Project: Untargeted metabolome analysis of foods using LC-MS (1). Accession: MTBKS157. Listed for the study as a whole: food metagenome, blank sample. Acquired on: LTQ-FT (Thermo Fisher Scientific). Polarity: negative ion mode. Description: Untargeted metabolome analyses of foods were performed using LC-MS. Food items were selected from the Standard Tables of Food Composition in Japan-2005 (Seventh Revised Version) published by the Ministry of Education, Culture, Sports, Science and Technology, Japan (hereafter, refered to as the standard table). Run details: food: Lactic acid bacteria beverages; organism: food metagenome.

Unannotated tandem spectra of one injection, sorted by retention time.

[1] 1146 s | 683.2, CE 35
341.1 100

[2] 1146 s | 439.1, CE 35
143.1 10
159.1 9
161.0 7
178.9 7
198.0 8
221.2 19
259.1 77
277.1 70
291.5 7
317.2 10
331.4 12
341.2 100
349.0 10
374.2 6
379.2 8
383.2 7
393.1 28
394.4 16
396.2 13
403.3 31
404.3 13
421.1 49

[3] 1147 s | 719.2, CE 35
302.9 11
341.3 32
377.0 100
385.4 6
409.2 9
538.6 49
572.5 21
590.5 14
598.8 13
628.8 65
637.9 20
700.7 26
701.3 63

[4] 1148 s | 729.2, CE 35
309.4 34
341.4 25
372.4 24
387.1 13
388.2 32
406.1 38
504.1 12
508.2 19
559.4 20
568.5 64
580.1 25
586.4 98
640.3 59
649.0 16
669.4 38
699.5 43
711.6 100

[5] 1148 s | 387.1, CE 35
341.3 14
342.1 100

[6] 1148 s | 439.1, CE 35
161.1 7
178.8 15
217.1 6
223.3 6
257.3 8
258.9 100
261.4 7
277.0 44
289.5 12
323.2 6
331.0 9
341.1 72
348.3 11
349.2 24
375.2 6
377.2 17
379.0 9
393.2 30
394.4 15
397.0 9
403.0 6
421.3 73

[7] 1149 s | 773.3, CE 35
256.1 87
431.1 61
593.5 61
638.0 33
656.4 63
661.5 57
724.6 100
754.4 61

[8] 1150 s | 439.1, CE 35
160.8 14
171.9 8
179.1 31
196.6 9
235.0 12
259.1 100
276.9 66
288.8 10
307.1 8
341.2 78
349.3 23
367.4 8
378.2 11
379.3 8
392.5 17
393.3 20
394.1 23
395.1 31
403.2 33
406.1 9
408.2 7
421.2 78

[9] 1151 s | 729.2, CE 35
447.9 15
458.1 17
486.1 24
487.4 100
498.3 27
537.4 9
649.6 84
680.9 47
684.4 71
686.4 14
699.8 18

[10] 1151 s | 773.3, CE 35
406.3 75
426.2 38
431.2 47
682.7 51
683.5 87
753.2 35
755.3 100

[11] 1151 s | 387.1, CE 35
341.4 23
342.2 100

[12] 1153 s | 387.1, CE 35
341.2 27
342.1 100

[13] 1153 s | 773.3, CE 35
358.1 16
395.2 19
431.1 100
511.1 44
574.5 17
721.6 14
727.1 28
729.2 45
754.6 88
755.4 34

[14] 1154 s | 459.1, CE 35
222.9 58
349.4 100
383.3 58

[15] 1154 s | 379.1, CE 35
217.0 8
341.2 100
342.2 16
343.2 10

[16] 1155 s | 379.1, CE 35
161.1 5
217.1 8
341.1 100
342.2 16
343.2 9

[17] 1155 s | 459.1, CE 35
161.1 27
173.0 11
177.2 16
224.9 8
275.5 36
278.1 27
294.3 8
297.4 30
341.1 100
369.1 36
371.2 12
397.1 93
413.2 56
429.4 20
441.2 96

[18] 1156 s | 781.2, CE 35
394.2 27
613.6 17
650.5 12
681.8 16
682.7 32
720.1 25
745.4 12
762.3 96
763.1 100

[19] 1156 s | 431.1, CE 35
161.0 6
341.1 41
342.1 100
343.1 92

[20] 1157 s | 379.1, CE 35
217.1 9
341.2 100
342.2 16
343.2 12

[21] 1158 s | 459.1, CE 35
173.0 12
241.1 17
274.1 9
279.4 15
287.3 66
296.2 36
307.2 17
308.4 15
322.2 21
339.4 22
341.2 100
360.9 21
365.2 15
399.1 45
405.1 17
413.1 47
415.1 29
416.2 41
429.3 84
439.1 17
440.3 15
441.3 63

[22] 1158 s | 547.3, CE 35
179.1 13
185.0 100
233.1 34
250.2 64
251.0 5
313.3 11
317.2 6
340.4 5
361.3 32
378.4 35
379.3 23
384.2 27
432.3 6
458.3 6
503.4 8
529.4 14

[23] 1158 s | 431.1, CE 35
160.9 6
341.2 46
342.1 96
343.2 100

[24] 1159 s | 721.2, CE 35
229.1 23
293.3 65
377.4 100
379.2 97
381.1 27
403.9 76
437.5 18
438.5 48
502.9 94
540.4 22
602.3 40
701.9 69

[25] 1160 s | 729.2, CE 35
325.3 11
383.5 21
385.3 100
386.3 25
387.0 14
442.8 34
447.2 22
506.3 34
548.1 24
647.6 10
698.6 34
708.7 12

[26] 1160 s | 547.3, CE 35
179.0 16
181.1 8
185.1 100
186.1 7
205.1 11
224.1 8
233.1 28
250.2 78
251.3 11
313.3 19
314.3 6
360.3 6
361.4 55
378.3 45
379.2 39
384.4 40
385.3 12
397.6 5
457.2 18
503.5 10
504.5 4
529.4 9

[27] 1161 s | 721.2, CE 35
238.5 79
344.2 34
378.0 13
379.2 72
550.2 52
558.3 100
602.3 15
618.5 58
702.5 28

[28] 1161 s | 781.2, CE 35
394.2 15
439.2 14
492.1 26
652.5 28
660.3 79
690.3 50
744.7 76
762.5 100

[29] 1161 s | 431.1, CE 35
161.0 5
179.1 4
341.2 42
342.2 100
343.2 96

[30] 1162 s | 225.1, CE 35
179.0 100

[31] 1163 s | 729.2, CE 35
291.1 39
341.0 23
385.3 65
386.3 56
387.1 57
445.0 34
487.2 45
634.8 78
647.6 88
668.2 72
685.3 10
708.3 100
709.2 40
711.3 26

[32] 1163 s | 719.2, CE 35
339.2 98
379.1 100
403.1 47
407.3 53
438.2 28
540.1 53
641.5 76
676.4 87
703.2 88

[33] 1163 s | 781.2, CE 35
438.8 32
495.4 34
619.5 45
635.0 17
691.2 17
761.2 26
762.7 100
763.6 21

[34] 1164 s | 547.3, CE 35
179.0 17
185.1 100
186.0 4
205.1 8
222.3 5
224.1 5
233.1 25
234.1 7
250.2 98
251.1 6
313.3 19
361.3 35
367.2 10
378.4 25
379.4 22
384.4 26
385.3 12
427.2 8
457.2 16
487.5 8
501.0 10
529.5 33

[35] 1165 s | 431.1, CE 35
161.1 5
341.2 100

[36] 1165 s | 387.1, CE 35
341.2 100

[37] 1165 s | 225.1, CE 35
178.9 100

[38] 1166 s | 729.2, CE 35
341.1 42
385.2 100
386.2 44
387.4 51
395.6 17
525.3 21
526.2 16
565.2 15
580.6 46
613.4 16
630.1 17
638.8 11
683.0 46
708.4 95

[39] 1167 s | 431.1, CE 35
161.0 4
341.2 100

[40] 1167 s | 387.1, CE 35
341.2 100

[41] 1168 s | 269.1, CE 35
88.9 53
161.0 5
178.9 100

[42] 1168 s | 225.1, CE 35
179.0 100

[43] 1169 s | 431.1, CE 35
160.9 4
341.2 100

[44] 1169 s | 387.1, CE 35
341.1 100

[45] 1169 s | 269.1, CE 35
88.9 49
161.0 5
179.0 100

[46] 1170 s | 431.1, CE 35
341.2 100
342.1 20

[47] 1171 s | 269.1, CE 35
88.9 50
161.0 7
178.9 100

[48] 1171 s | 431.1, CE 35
341.1 100
342.2 14

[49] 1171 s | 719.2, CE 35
305.4 12
341.0 12
377.2 100
449.2 16
497.1 58
502.3 10
556.1 9
568.8 51
574.1 12
596.2 15
598.6 6
649.0 7
669.7 28
675.9 58
682.5 10

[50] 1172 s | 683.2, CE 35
341.2 100

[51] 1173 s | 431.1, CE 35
341.2 100
342.2 22

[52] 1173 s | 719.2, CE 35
376.2 5
377.2 100
466.1 6
496.3 6
527.3 14
540.1 5
556.1 11
573.5 7
576.3 8
586.3 8
628.0 6
639.5 12
658.8 26
673.2 7
688.1 10
708.7 6

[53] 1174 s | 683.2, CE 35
341.2 100

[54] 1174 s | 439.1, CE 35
157.0 8
161.0 9
259.0 43
262.7 6
277.2 16
289.1 4
339.1 5
341.1 100
346.3 4
348.1 4
349.3 11
392.2 7
393.2 13
403.2 5
421.1 55

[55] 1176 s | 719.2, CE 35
256.0 14
292.1 17
341.1 22
346.1 22
376.1 15
377.3 100
412.2 65
436.2 65
461.2 20
508.2 26
527.1 44
617.3 38
628.9 52
700.3 59

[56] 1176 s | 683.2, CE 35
341.1 100

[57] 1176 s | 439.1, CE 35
161.1 7
259.1 100
277.2 46
278.5 12
287.0 7
323.0 12
327.0 11
330.2 8
341.3 98
342.0 6
348.2 6
348.9 6
373.0 7
379.3 13
392.2 7
393.2 24
394.2 6
396.1 10
403.2 11
419.1 9
421.2 35
430.2 14

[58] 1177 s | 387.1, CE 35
341.3 17
342.1 100

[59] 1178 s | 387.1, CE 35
341.3 26
342.1 100

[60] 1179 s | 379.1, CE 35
217.0 8
341.2 100
342.2 20
343.2 8

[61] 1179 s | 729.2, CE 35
385.2 41
385.9 47
508.1 37
546.3 57
712.3 100

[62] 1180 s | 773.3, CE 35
430.2 27
431.2 25
655.2 44
657.2 45
700.2 80
727.0 57
754.3 67
763.4 100

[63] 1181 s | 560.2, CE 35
218.1 100
461.4 5
470.2 7
520.8 5
529.3 12
537.0 6
